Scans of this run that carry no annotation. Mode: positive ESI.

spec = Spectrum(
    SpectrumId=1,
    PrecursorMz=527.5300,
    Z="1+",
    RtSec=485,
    ms2={56.0506: 5, 57.0710: 6, 60.0455: 100, 61.0488: 4, 67.0553: 3, 69.0710: 4, 71.0866: 5, 74.0611: 5, 81.0710: 5, 83.0866: 4, 85.1023: 3, 95.0866: 6, 97.1022: 3, 109.1022: 3, 252.2703: 5, 264.2706: 5, 270.2810: 28, 271.2843: 10, 282.2811: 24, 283.2844: 10, 300.2917: 12, 301.2950: 5}
)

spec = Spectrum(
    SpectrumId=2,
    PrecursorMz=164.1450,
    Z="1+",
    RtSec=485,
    ms2={72.9382: 10, 81.0459: 1, 81.0709: 1, 90.9488: 4, 99.9491: 1, 107.0866: 1, 109.1024: 1, 113.9647: 37, 115.9440: 1, 122.0724: 1, 131.9752: 10, 135.1052: 1, 137.0971: 2, 164.1445: 100}
)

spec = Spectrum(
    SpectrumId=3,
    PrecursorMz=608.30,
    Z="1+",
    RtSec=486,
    ms2={81.0699: 2, 165.0917: 3, 433.2424: 4, 447.2174: 4, 459.2187: 4, 460.2267: 14, 461.2346: 24, 462.2390: 11, 473.2376: 4, 474.2413: 4, 487.2543: 3, 488.2574: 3, 505.2196: 4, 506.2191: 3, 519.2435: 3, 547.2737: 100, 548.2770: 91, 549.2797: 11, 575.2684: 3, 576.2725: 4, 580.3062: 3, 608.2985: 51}
)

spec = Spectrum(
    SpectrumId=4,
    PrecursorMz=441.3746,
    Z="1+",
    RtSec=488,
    ms2={69.0707: 8, 81.0707: 9, 83.0863: 6, 93.0706: 5, 95.0862: 19, 107.0862: 9, 109.1018: 15, 119.0861: 7, 121.1018: 11, 123.1174: 10, 133.1013: 5, 135.1173: 12, 147.1171: 5, 149.1332: 6, 161.1330: 9, 175.1487: 10, 177.1643: 33, 191.1801: 10, 217.1595: 9, 219.1750: 100, 220.1785: 10, 233.1906: 14}
)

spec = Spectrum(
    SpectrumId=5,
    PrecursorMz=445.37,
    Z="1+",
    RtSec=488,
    ms2={55.0551: 4, 57.0708: 5, 69.0707: 16, 71.0863: 3, 81.0706: 6, 83.0863: 10, 95.0863: 7, 97.1019: 6, 109.1020: 5, 111.1175: 3, 123.1175: 3, 149.0965: 5, 163.1123: 4, 164.0837: 29, 165.0915: 100, 166.0947: 5, 177.0915: 5, 191.1073: 5, 203.1068: 4, 205.1230: 15, 291.2700: 6, 428.3660: 22}
)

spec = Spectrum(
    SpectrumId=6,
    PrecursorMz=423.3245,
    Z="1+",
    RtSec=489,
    ms2={55.0550: 9, 57.0708: 8, 67.0550: 11, 69.0706: 15, 81.0706: 25, 83.0862: 17, 93.0705: 10, 95.0862: 33, 97.1018: 14, 107.0860: 16, 109.1017: 21, 119.0860: 10, 121.1015: 15, 123.1173: 12, 125.0965: 8, 133.1017: 12, 135.1173: 15, 137.1326: 8, 147.1170: 12, 149.1330: 11, 161.1330: 9, 423.3239: 100}
)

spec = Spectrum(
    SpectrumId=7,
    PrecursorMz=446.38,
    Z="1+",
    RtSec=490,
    ms2={57.0706: 3, 63.9950: 4, 69.0705: 6, 81.0704: 3, 83.0860: 5, 95.0858: 3, 97.1016: 3, 136.0886: 2, 164.0832: 40, 165.0910: 100, 166.0942: 10, 177.0907: 3, 191.1069: 3, 203.1066: 3, 205.1222: 12, 428.3648: 20, 429.3688: 4}
)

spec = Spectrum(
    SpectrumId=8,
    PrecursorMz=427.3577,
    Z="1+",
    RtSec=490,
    ms2={55.0549: 6, 57.0706: 8, 69.0705: 27, 71.0861: 5, 81.0704: 9, 83.0860: 14, 95.0859: 9, 97.1015: 8, 109.1015: 6, 111.1170: 4, 123.1170: 3, 149.0960: 8, 163.1115: 5, 164.0833: 5, 165.0910: 100, 166.0944: 6, 175.1119: 4, 177.0910: 8, 191.1066: 8, 203.1067: 8, 205.1223: 12, 427.3528: 3}
)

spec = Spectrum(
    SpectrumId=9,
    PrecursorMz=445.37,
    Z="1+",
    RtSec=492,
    ms2={55.0550: 4, 57.0707: 5, 64.0791: 3, 69.0706: 11, 71.0863: 2, 81.0705: 5, 83.0861: 8, 95.0860: 4, 97.1018: 4, 107.0859: 2, 109.1015: 3, 149.0962: 4, 163.1120: 4, 164.0834: 25, 165.0913: 100, 166.0946: 5, 177.0912: 4, 191.1069: 4, 203.1073: 4, 205.1226: 12, 428.3655: 15}
)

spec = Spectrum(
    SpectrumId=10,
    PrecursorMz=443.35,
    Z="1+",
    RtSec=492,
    ms2={55.0551: 10, 57.0708: 15, 69.0707: 29, 71.0863: 8, 81.0706: 34, 83.0862: 24, 93.0704: 8, 95.0861: 34, 97.1018: 14, 107.0861: 13, 109.1016: 25, 121.1017: 11, 123.1173: 13, 135.1172: 9, 151.0757: 10, 164.0835: 16, 165.0914: 100, 177.0914: 12, 179.0705: 16, 191.1069: 9, 203.1070: 8, 205.1227: 17}
)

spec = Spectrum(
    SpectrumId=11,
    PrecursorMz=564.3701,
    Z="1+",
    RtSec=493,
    ms2={81.0705: 3, 109.1015: 2, 121.1017: 5, 162.0552: 20, 174.0552: 12, 188.0710: 8, 200.0715: 2, 202.0867: 8, 214.0868: 5, 242.1180: 5, 252.1024: 26, 253.1056: 3, 254.1180: 7, 270.1131: 2, 294.1493: 100, 295.1528: 12, 312.1600: 46, 313.1635: 6, 330.1709: 2}
)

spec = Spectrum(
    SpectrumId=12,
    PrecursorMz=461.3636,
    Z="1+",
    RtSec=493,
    ms2={55.0550: 31, 57.0707: 85, 64.0008: 55, 67.0551: 32, 69.0707: 100, 71.0863: 68, 81.0706: 76, 83.0862: 70, 85.1019: 33, 93.0706: 31, 95.0862: 81, 97.1019: 43, 107.0862: 38, 109.1015: 40, 121.1019: 34, 123.1173: 44, 137.0605: 36, 153.0913: 74, 165.0912: 46, 177.0914: 24, 205.1231: 27, 415.3587: 32}
)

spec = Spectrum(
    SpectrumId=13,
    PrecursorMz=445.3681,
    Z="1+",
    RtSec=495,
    ms2={55.0551: 5, 57.0709: 10, 64.0435: 5, 69.0708: 22, 71.0865: 6, 81.0707: 10, 83.0864: 15, 95.0864: 11, 97.1020: 9, 107.0863: 5, 109.1020: 8, 139.0760: 5, 149.0968: 6, 163.1122: 5, 164.0840: 16, 165.0918: 100, 166.0950: 8, 177.0917: 8, 191.1068: 6, 203.1075: 7, 205.1230: 14, 428.3657: 8}
)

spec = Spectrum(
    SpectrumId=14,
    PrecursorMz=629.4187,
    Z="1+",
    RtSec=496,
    ms2={63.9936: 3, 95.0861: 2, 341.1736: 100, 342.1772: 13, 347.1844: 4, 629.4189: 61}
)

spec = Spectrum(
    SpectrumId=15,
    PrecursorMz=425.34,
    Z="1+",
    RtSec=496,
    ms2={57.0708: 7, 69.0707: 11, 81.0707: 24, 83.0862: 7, 95.0862: 16, 97.1018: 6, 107.0862: 9, 109.1018: 14, 119.0860: 6, 121.1018: 9, 123.1174: 7, 133.1016: 11, 135.1173: 7, 147.1169: 6, 149.1330: 6, 173.0963: 8, 183.1177: 5, 203.1070: 6, 267.1751: 12, 365.3208: 12, 407.3313: 10, 425.3425: 100}
)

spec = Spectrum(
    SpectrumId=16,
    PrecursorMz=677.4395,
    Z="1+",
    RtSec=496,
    ms2={186.0652: 20, 305.2818: 17, 466.3410: 2, 467.3481: 2, 468.3580: 100, 469.3614: 19}
)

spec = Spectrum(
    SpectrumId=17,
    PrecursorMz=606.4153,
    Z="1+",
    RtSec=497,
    ms2={64.0904: 3, 121.1013: 6, 176.0706: 29, 188.0705: 28, 200.0706: 6, 202.0862: 16, 214.0866: 4, 216.1019: 11, 218.0813: 5, 226.0867: 3, 228.1020: 5, 256.1328: 4, 266.1174: 46, 267.1207: 5, 268.1330: 8, 284.1279: 4, 308.1644: 100, 309.1676: 13, 326.1750: 67, 327.1783: 10, 344.1854: 22, 345.1889: 3}
)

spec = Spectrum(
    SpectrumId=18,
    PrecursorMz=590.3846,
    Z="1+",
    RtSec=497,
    ms2={121.1012: 5, 162.0548: 18, 174.0548: 10, 188.0705: 7, 202.0861: 8, 214.0865: 4, 242.1172: 4, 252.1017: 23, 253.1048: 2, 254.1172: 7, 270.1118: 2, 294.1486: 100, 295.1518: 12, 312.1591: 47, 313.1622: 6, 330.1698: 3}
)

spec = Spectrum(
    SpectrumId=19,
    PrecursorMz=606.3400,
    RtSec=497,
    ms2={121.1012: 4, 176.0705: 28, 188.0705: 24, 200.0704: 6, 202.0861: 15, 214.0860: 3, 216.1017: 9, 218.0812: 4, 226.0862: 3, 228.1015: 5, 256.1326: 3, 266.1172: 43, 267.1209: 4, 268.1331: 7, 284.1281: 4, 308.1643: 100, 309.1675: 12, 326.1748: 63, 327.1781: 8, 344.1854: 20, 534.3192: 4, 606.3386: 14}
)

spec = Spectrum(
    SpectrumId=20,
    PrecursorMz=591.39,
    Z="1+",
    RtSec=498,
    ms2={121.1013: 6, 162.0548: 22, 163.0583: 3, 174.0549: 12, 175.0583: 2, 188.0705: 9, 202.0862: 9, 212.0705: 2, 214.0862: 4, 242.1175: 4, 252.1018: 26, 253.1049: 7, 254.1174: 7, 270.1122: 3, 294.1487: 100, 295.1520: 34, 296.1545: 2, 312.1592: 46, 313.1625: 17, 330.1705: 3}
)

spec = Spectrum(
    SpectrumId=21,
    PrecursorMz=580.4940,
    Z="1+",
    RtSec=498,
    ms2={57.0705: 14, 60.0451: 100, 67.0548: 33, 69.0705: 21, 72.0450: 11, 79.0547: 13, 81.0703: 47, 83.0860: 20, 93.0703: 18, 95.0859: 53, 97.1016: 12, 107.0858: 15, 109.1014: 26, 119.0857: 12, 121.1013: 17, 123.1169: 13, 131.0854: 13, 135.1168: 12, 145.1011: 13, 260.2371: 37, 278.2476: 28, 296.2588: 11}
)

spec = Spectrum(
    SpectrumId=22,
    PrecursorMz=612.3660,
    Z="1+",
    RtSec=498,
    ms2={81.0704: 1, 95.0859: 1, 107.0859: 1, 121.1012: 1, 162.0548: 2, 188.0707: 1, 252.1021: 2, 254.1172: 1, 294.1485: 14, 295.1517: 4, 312.1588: 3, 313.1631: 1, 316.1305: 22, 317.1337: 3, 317.2086: 2, 319.2236: 3, 333.2031: 2, 334.1411: 35, 335.1437: 4, 486.2599: 5, 612.3655: 100}
)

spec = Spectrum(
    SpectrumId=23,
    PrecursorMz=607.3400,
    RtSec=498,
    ms2={121.1010: 6, 176.0704: 33, 177.0741: 4, 188.0704: 30, 189.0744: 4, 200.0704: 7, 202.0860: 17, 214.0869: 3, 216.1020: 11, 218.0805: 5, 228.1017: 5, 256.1329: 4, 266.1173: 43, 267.1205: 10, 268.1335: 7, 308.1644: 100, 309.1674: 31, 326.1748: 60, 327.1784: 18, 344.1850: 18, 345.1888: 4, 607.3421: 10}
)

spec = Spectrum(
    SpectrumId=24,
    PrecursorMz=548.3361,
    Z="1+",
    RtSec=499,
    ms2={64.0053: 4, 64.0088: 1, 81.0705: 1, 95.0861: 1, 176.0708: 4, 188.0701: 2, 202.0865: 2, 216.1027: 1, 256.1337: 3, 266.1180: 4, 268.1335: 3, 284.1294: 1, 308.1651: 34, 309.1681: 5, 326.1758: 6, 330.1469: 18, 331.1511: 2, 348.1577: 33, 349.1612: 5, 422.2312: 3, 548.3361: 100}
)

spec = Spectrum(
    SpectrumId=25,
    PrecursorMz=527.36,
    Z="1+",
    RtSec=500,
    ms2={63.9041: 2, 121.1019: 3, 176.0715: 22, 177.0751: 4, 188.0715: 12, 189.0753: 2, 202.0872: 9, 203.0900: 2, 216.1028: 9, 217.1062: 2, 226.0869: 3, 228.1032: 4, 256.1343: 6, 266.1187: 24, 267.1221: 7, 268.1345: 8, 284.1294: 2, 308.1660: 100, 309.1693: 39, 310.1718: 4, 326.1766: 38, 327.1798: 18}
)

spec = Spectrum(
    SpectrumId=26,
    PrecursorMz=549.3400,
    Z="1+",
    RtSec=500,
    ms2={60.0456: 5, 63.9958: 5, 81.0711: 7, 93.0711: 5, 95.0868: 6, 121.1022: 5, 176.0719: 9, 188.0718: 6, 202.0873: 6, 216.1039: 4, 256.1349: 6, 266.1200: 9, 268.1350: 7, 308.1668: 76, 309.1702: 26, 311.2966: 13, 326.1776: 12, 330.1489: 36, 331.1526: 13, 348.1597: 72, 349.1631: 27, 549.3430: 100}
)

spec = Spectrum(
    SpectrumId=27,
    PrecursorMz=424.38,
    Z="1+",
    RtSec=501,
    ms2={62.0612: 45, 63.9493: 3, 69.0710: 6, 81.0711: 7, 83.0868: 5, 95.0868: 10, 107.0866: 5, 109.1023: 8, 119.0869: 3, 121.1024: 9, 123.1179: 5, 133.1025: 3, 135.1179: 5, 149.1335: 3, 161.1336: 5, 163.1495: 3, 177.1653: 5, 191.1814: 3, 229.1971: 4, 308.2972: 100, 309.3025: 13, 396.3500: 4}
)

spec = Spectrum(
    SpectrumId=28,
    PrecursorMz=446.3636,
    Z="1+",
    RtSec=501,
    ms2={57.0712: 21, 69.0711: 25, 71.0868: 17, 81.0709: 18, 83.0866: 23, 95.0867: 25, 97.1024: 15, 107.0867: 14, 109.1023: 15, 121.1025: 11, 123.1182: 11, 139.0759: 11, 151.0768: 11, 164.0846: 34, 165.0924: 100, 166.0959: 11, 177.0927: 10, 197.0463: 11, 205.1242: 18, 308.2972: 44, 428.3669: 15, 446.3611: 37}
)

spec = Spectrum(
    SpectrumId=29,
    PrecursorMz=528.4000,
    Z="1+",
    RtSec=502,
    ms2={243.1208: 2, 308.1649: 1, 309.1684: 3, 327.1804: 1, 528.3967: 100}
)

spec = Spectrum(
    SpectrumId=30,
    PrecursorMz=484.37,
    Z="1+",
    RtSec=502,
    ms2={74.0608: 2, 89.0603: 1, 95.0860: 1, 109.1017: 1, 199.0947: 1, 203.0708: 2, 484.3701: 100}
)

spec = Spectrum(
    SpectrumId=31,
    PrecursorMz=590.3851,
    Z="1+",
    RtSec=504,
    ms2={81.0702: 3, 95.0859: 3, 107.0857: 3, 109.1013: 3, 121.1012: 6, 162.0551: 23, 174.0550: 11, 188.0708: 6, 202.0864: 8, 214.0858: 4, 235.1304: 3, 242.1173: 4, 252.1022: 20, 254.1176: 5, 270.1127: 3, 294.1490: 100, 295.1524: 11, 312.1596: 74, 313.1627: 8, 330.1693: 3, 333.2035: 6, 335.2178: 4}
)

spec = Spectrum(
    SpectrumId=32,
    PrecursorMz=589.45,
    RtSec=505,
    ms2={60.0450: 3, 69.0704: 3, 81.0704: 4, 95.0859: 4, 97.1015: 3, 107.0858: 3, 121.1013: 6, 138.0913: 3, 162.0550: 21, 174.0547: 9, 188.0703: 5, 202.0861: 6, 214.0865: 3, 235.1305: 11, 242.1174: 4, 252.1020: 19, 254.1174: 5, 270.1117: 3, 294.1490: 100, 312.1596: 60, 330.1695: 3, 333.2033: 19}
)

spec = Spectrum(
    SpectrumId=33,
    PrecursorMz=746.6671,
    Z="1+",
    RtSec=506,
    ms2={57.0707: 11, 60.0452: 87, 67.0550: 9, 69.0706: 9, 71.0862: 10, 74.0607: 100, 81.0705: 16, 83.0861: 10, 93.0704: 8, 95.0861: 16, 97.1016: 8, 109.1016: 14, 121.1014: 11, 135.1171: 10, 265.2526: 14, 282.2795: 33, 300.2901: 27, 328.2848: 13, 393.3540: 8, 710.6454: 21, 728.6565: 9, 746.6660: 13}
)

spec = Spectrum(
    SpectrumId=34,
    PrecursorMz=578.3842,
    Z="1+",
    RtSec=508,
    ms2={81.0704: 4, 95.0858: 3, 107.0858: 2, 121.1011: 5, 176.0704: 20, 188.0702: 13, 202.0861: 8, 214.0860: 2, 216.1017: 9, 226.0862: 2, 228.1018: 4, 252.1010: 2, 256.1336: 6, 266.1171: 24, 267.1204: 3, 268.1330: 7, 284.1279: 2, 294.1487: 3, 308.1642: 100, 309.1676: 14, 326.1747: 41, 327.1775: 5}
)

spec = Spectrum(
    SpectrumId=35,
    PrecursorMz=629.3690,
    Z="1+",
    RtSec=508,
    ms2={55.0555: 24, 57.0711: 30, 67.0555: 57, 69.0712: 81, 71.0868: 18, 79.0555: 15, 81.0712: 83, 83.0869: 72, 85.0661: 38, 89.0611: 21, 93.0712: 26, 95.0868: 100, 97.1025: 49, 107.0869: 31, 109.1026: 53, 111.1180: 19, 121.1025: 54, 123.1180: 15, 135.1181: 51, 149.1340: 23, 263.0574: 34, 265.2552: 14}
)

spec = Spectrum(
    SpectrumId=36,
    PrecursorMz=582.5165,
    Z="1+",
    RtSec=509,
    ms2={56.0507: 7, 57.0712: 7, 60.0457: 100, 67.0555: 16, 69.0712: 12, 79.0555: 6, 81.0712: 24, 83.0869: 13, 91.0555: 6, 93.0712: 8, 95.0869: 27, 97.1025: 8, 105.0712: 7, 107.0869: 6, 109.1025: 16, 119.0869: 7, 121.1025: 9, 123.1180: 6, 133.1026: 9, 262.2555: 38, 280.2663: 28, 298.2770: 12}
)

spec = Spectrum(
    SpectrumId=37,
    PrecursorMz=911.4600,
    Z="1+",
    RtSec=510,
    ms2={69.0346: 6, 71.0867: 3, 81.0710: 4, 95.0503: 10, 95.0866: 4, 105.0346: 100, 106.0379: 22, 109.1023: 2, 197.0972: 3, 199.1135: 4, 201.0929: 2, 209.0977: 3, 210.1035: 2, 211.1133: 5, 227.1086: 3, 237.1283: 4, 239.1088: 3, 251.1449: 4, 253.1241: 3, 265.1232: 3, 279.1396: 5, 280.1431: 3}
)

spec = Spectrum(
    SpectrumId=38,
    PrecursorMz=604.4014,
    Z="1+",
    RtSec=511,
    ms2={121.1014: 3, 176.0709: 20, 188.0708: 10, 202.0866: 7, 216.1021: 7, 228.1021: 4, 256.1337: 6, 266.1178: 20, 268.1333: 7, 284.1288: 2, 308.1649: 100, 309.1682: 12, 326.1755: 42, 327.1791: 5}
)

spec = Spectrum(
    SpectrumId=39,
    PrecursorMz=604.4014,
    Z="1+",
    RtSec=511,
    ms2={121.1016: 3, 176.0709: 24, 177.0742: 3, 188.0708: 12, 202.0866: 7, 216.1024: 9, 228.1022: 4, 256.1335: 5, 266.1179: 24, 267.1212: 6, 268.1335: 7, 284.1289: 2, 308.1650: 100, 309.1683: 32, 310.1715: 2, 326.1755: 42, 327.1790: 14}
)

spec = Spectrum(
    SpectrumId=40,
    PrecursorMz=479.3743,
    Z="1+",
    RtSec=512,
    ms2={55.0550: 16, 57.0707: 63, 69.0706: 53, 71.0862: 49, 81.0705: 29, 83.0861: 38, 85.1018: 28, 93.0704: 17, 95.0861: 29, 97.1017: 29, 109.0652: 23, 109.1015: 15, 111.1173: 15, 127.0756: 18, 129.0549: 14, 137.0599: 100, 151.0757: 20, 153.0547: 25, 179.0706: 21, 191.0704: 26, 193.0862: 22, 311.2946: 20}
)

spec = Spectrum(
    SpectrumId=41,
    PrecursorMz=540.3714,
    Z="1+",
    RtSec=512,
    ms2={60.0453: 13, 81.0706: 2, 89.0604: 5, 95.0863: 2, 121.1018: 5, 162.0555: 19, 174.0554: 11, 188.0712: 7, 202.0870: 9, 214.0872: 4, 242.1184: 5, 252.1026: 25, 253.1065: 3, 254.1183: 7, 270.1131: 3, 282.2804: 3, 284.2953: 3, 294.1497: 100, 295.1531: 13, 312.1604: 46, 313.1635: 6, 330.1708: 3}
)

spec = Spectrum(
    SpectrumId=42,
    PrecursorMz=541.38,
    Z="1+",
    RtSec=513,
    ms2={60.0454: 7, 89.0607: 2, 121.1020: 6, 162.0558: 23, 163.0593: 3, 174.0558: 13, 188.0717: 8, 200.0721: 2, 202.0873: 9, 214.0873: 4, 242.1188: 5, 252.1033: 28, 253.1064: 7, 254.1192: 7, 270.1139: 3, 294.1504: 100, 295.1538: 33, 296.1562: 3, 312.1611: 46, 313.1644: 16, 330.1721: 3}
)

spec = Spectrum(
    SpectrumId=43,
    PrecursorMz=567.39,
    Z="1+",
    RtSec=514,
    ms2={60.0455: 3, 121.1022: 8, 162.0561: 24, 163.0595: 4, 174.0562: 15, 175.0599: 3, 188.0720: 9, 202.0877: 10, 212.0722: 3, 214.0879: 5, 242.1190: 5, 252.1037: 30, 253.1069: 10, 254.1193: 8, 270.1143: 4, 294.1509: 100, 295.1543: 42, 296.1573: 3, 311.2966: 9, 312.1616: 49, 313.1650: 20, 330.1726: 3}
)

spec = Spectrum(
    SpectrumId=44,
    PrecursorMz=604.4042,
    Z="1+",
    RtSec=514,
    ms2={81.0710: 3, 93.0714: 3, 95.0864: 4, 107.0866: 4, 176.0722: 19, 188.0722: 10, 202.0881: 8, 216.1034: 6, 228.1041: 3, 256.1346: 7, 266.1195: 21, 268.1360: 5, 294.1514: 5, 295.1551: 4, 308.1671: 100, 309.1703: 13, 326.1780: 45, 327.1808: 6}
)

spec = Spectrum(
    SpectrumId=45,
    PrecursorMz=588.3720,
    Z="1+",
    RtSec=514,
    ms2={65.9636: 2, 67.0554: 1, 69.0712: 1, 81.0710: 4, 93.0713: 1, 95.0867: 3, 107.0868: 1, 109.1025: 3, 119.0870: 1, 121.1027: 1, 133.1026: 1, 145.1021: 1, 283.2657: 1, 294.1514: 10, 312.1640: 2, 316.1338: 18, 317.1375: 3, 333.2073: 4, 334.1447: 28, 335.1475: 4, 462.2663: 3, 588.3707: 100}
)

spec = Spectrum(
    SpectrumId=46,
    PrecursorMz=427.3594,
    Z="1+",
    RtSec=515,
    ms2={55.0552: 24, 57.0708: 15, 69.0708: 39, 71.0864: 10, 81.0707: 18, 83.0863: 100, 84.0896: 5, 93.0706: 4, 95.0863: 7, 97.1020: 15, 107.0862: 6, 109.1018: 6, 121.1018: 4, 133.1017: 3, 135.1174: 3, 147.1174: 3, 149.1330: 3, 159.1175: 4, 165.0916: 6, 175.1124: 4, 409.3486: 7, 427.3586: 12}
)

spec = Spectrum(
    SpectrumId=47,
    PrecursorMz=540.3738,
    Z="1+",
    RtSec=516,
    ms2={60.0455: 9, 81.0709: 3, 89.0608: 6, 95.0865: 3, 109.1021: 3, 121.1022: 8, 133.0871: 2, 151.1127: 3, 162.0560: 40, 163.0596: 3, 174.0561: 16, 188.0717: 7, 202.0876: 7, 214.0876: 3, 242.1196: 4, 252.1037: 20, 254.1197: 4, 284.1667: 3, 294.1508: 80, 295.1542: 11, 312.1615: 100, 313.1648: 14}
)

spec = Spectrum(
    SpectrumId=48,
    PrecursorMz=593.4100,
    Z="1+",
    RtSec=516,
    ms2={121.1019: 6, 162.0556: 21, 163.0592: 3, 174.0557: 12, 188.0715: 8, 202.0871: 9, 212.0715: 2, 214.0872: 4, 242.1186: 5, 252.1030: 26, 253.1062: 6, 254.1187: 6, 270.1138: 3, 294.1501: 100, 295.1534: 34, 296.1564: 2, 312.1607: 48, 313.1640: 16, 330.1713: 3}
)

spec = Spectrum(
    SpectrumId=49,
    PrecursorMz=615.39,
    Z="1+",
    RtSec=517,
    ms2={81.0707: 2, 89.0606: 6, 93.0703: 2, 95.0863: 3, 121.1017: 2, 133.0866: 2, 162.0554: 2, 188.0711: 2, 242.1182: 2, 252.1030: 3, 254.1187: 3, 294.1502: 18, 295.1531: 5, 312.1612: 4, 316.1321: 38, 317.1356: 11, 333.2048: 6, 334.1428: 62, 335.1462: 19, 488.2805: 7, 489.2825: 3, 615.3815: 100}
)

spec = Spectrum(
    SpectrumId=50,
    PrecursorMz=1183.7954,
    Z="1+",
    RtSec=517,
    ms2={162.0556: 10, 174.0556: 4, 188.0714: 3, 202.0871: 4, 242.1185: 3, 252.1030: 11, 254.1186: 4, 294.1501: 100, 295.1533: 9, 312.1607: 54, 313.1640: 5, 330.1714: 5, 614.3843: 13, 615.3879: 7}
)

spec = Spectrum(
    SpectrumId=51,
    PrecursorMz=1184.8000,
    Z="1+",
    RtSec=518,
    ms2={121.1017: 2, 162.0555: 11, 174.0555: 5, 188.0713: 4, 202.0870: 4, 242.1184: 3, 252.1026: 12, 253.1061: 2, 254.1183: 4, 294.1498: 100, 295.1531: 22, 312.1605: 53, 313.1637: 12, 330.1709: 5, 614.3842: 6, 615.3870: 7}
)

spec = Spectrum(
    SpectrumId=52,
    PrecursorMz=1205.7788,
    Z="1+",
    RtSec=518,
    ms2={294.1507: 2, 316.1325: 5, 334.1433: 10, 614.3853: 100, 615.3884: 19}
)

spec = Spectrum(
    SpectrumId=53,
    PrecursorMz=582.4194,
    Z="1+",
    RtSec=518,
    ms2={60.0454: 4, 109.1020: 4, 121.1021: 7, 176.0716: 39, 188.0716: 34, 200.0715: 8, 202.0873: 20, 214.0873: 4, 216.1030: 15, 218.0823: 8, 226.0876: 5, 228.1029: 8, 266.1189: 61, 267.1223: 7, 268.1346: 9, 284.1294: 5, 308.1662: 100, 309.1696: 13, 326.1768: 71, 327.1804: 9, 344.1874: 28, 345.1915: 4}
)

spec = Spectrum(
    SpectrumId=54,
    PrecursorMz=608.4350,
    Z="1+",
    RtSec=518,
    ms2={109.1020: 4, 121.1020: 7, 176.0715: 34, 188.0716: 30, 200.0717: 7, 202.0873: 17, 214.0873: 4, 216.1031: 11, 218.0822: 6, 226.0877: 3, 228.1033: 7, 266.1189: 52, 267.1221: 5, 268.1345: 7, 284.1298: 4, 298.1813: 3, 308.1662: 100, 309.1691: 13, 326.1768: 70, 327.1797: 9, 344.1874: 28, 345.1903: 4}
)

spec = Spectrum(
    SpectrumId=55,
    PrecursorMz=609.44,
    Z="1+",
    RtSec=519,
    ms2={121.1017: 7, 176.0711: 39, 177.0746: 6, 188.0711: 35, 189.0746: 5, 200.0711: 8, 202.0868: 21, 214.0868: 4, 216.1025: 14, 218.0819: 7, 228.1024: 7, 256.1339: 4, 266.1182: 57, 267.1216: 16, 268.1338: 7, 284.1290: 4, 308.1654: 100, 309.1686: 34, 326.1760: 70, 327.1791: 25, 344.1866: 26, 345.1896: 10}
)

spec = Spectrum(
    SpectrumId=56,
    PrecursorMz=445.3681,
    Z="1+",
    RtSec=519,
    ms2={55.0550: 23, 57.0706: 73, 69.0705: 49, 71.0862: 48, 81.0704: 23, 83.0861: 43, 85.1017: 25, 95.0860: 27, 97.1016: 26, 109.0650: 17, 109.1014: 18, 135.0805: 16, 137.0598: 100, 139.0754: 25, 149.0961: 16, 151.0754: 39, 165.0912: 53, 175.1119: 18, 177.0913: 17, 179.1066: 15, 193.1233: 17, 417.3731: 32}
)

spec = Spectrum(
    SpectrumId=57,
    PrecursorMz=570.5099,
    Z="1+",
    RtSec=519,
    ms2={55.0549: 5, 56.0502: 7, 57.0706: 7, 60.0451: 100, 67.0549: 9, 69.0705: 11, 81.0704: 15, 83.0860: 11, 89.0602: 13, 91.0547: 7, 93.0704: 7, 95.0859: 15, 97.1016: 8, 107.0859: 5, 109.1015: 10, 119.0859: 7, 121.1014: 9, 133.1013: 8, 135.1168: 6, 262.2531: 34, 280.2635: 23, 298.2742: 13}
)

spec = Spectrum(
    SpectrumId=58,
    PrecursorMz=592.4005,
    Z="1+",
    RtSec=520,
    ms2={121.1018: 5, 162.0555: 35, 174.0555: 13, 188.0711: 7, 195.1000: 3, 202.0869: 7, 214.0870: 3, 242.1184: 3, 252.1029: 21, 253.1050: 2, 254.1181: 6, 256.0971: 2, 270.1145: 3, 294.1497: 100, 295.1528: 11, 308.1651: 3, 312.1605: 95, 313.1641: 10, 330.1715: 3, 335.2193: 2}
)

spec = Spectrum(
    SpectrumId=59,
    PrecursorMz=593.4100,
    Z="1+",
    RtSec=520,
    ms2={121.1017: 7, 151.1123: 3, 162.0555: 47, 163.0591: 7, 174.0555: 15, 175.0589: 2, 188.0713: 6, 202.0869: 8, 214.0869: 3, 242.1184: 3, 252.1026: 19, 253.1062: 6, 254.1186: 4, 256.0980: 2, 270.1131: 2, 284.1653: 3, 294.1497: 71, 295.1532: 25, 312.1604: 100, 313.1637: 36, 314.1662: 3}
)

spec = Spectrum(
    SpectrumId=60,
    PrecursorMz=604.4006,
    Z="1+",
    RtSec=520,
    ms2={81.0707: 3, 93.0706: 2, 95.0862: 2, 121.1016: 4, 176.0713: 39, 188.0711: 13, 200.0721: 2, 202.0863: 4, 216.1024: 8, 240.0645: 3, 266.1182: 14, 308.1654: 49, 309.1686: 7, 326.1761: 100, 327.1794: 11, 330.1473: 12, 348.1579: 17, 349.1616: 2, 366.1689: 3, 478.2946: 17, 479.2996: 3, 604.3995: 47}
)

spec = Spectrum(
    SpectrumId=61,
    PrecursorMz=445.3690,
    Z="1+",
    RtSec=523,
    ms2={55.0552: 27, 57.0708: 74, 63.9838: 29, 69.0708: 92, 71.0864: 55, 81.0707: 52, 83.0864: 72, 85.1020: 24, 93.0707: 25, 95.0864: 62, 97.1020: 50, 107.0863: 32, 109.1020: 37, 111.1177: 30, 121.1019: 23, 135.1173: 20, 139.0760: 100, 151.0759: 26, 163.1489: 21, 165.0553: 27, 165.0918: 92, 203.1077: 24}
)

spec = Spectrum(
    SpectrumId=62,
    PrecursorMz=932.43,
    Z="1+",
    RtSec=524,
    ms2={81.0705: 3, 95.0497: 8, 95.0861: 4, 105.0339: 100, 106.0373: 10, 135.0804: 3, 171.0809: 3, 265.1212: 3, 365.1371: 4, 469.1629: 3, 487.1726: 4, 591.2011: 3, 609.2108: 4, 731.2474: 5, 732.2499: 4, 791.3775: 9, 792.3803: 11, 809.3876: 6, 810.3912: 8, 913.4153: 8, 914.4167: 11, 932.4296: 19}
)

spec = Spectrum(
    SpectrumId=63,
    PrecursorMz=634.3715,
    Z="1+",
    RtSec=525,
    ms2={95.0860: 4, 109.1018: 3, 121.1011: 3, 133.1013: 4, 176.0704: 12, 188.0703: 4, 202.0860: 4, 216.1017: 3, 256.1341: 5, 266.1168: 6, 268.1336: 5, 294.1489: 5, 306.1483: 4, 308.1647: 100, 309.1681: 11, 324.1596: 7, 326.1753: 49, 327.1792: 7, 406.1623: 8, 562.3515: 13, 574.3486: 5, 634.3713: 50}
)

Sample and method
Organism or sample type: Euphorbiaceae
Acquired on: Q-Exactive Plus
Preparation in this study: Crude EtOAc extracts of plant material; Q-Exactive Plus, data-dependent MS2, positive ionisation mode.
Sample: extract: ethyl acetate; method: Q-Exactive Plus, ddMS2, positive mode; material: plant crude extract; setting: New Caledonia
Project: New Caledonian Euphorbiaceae part1
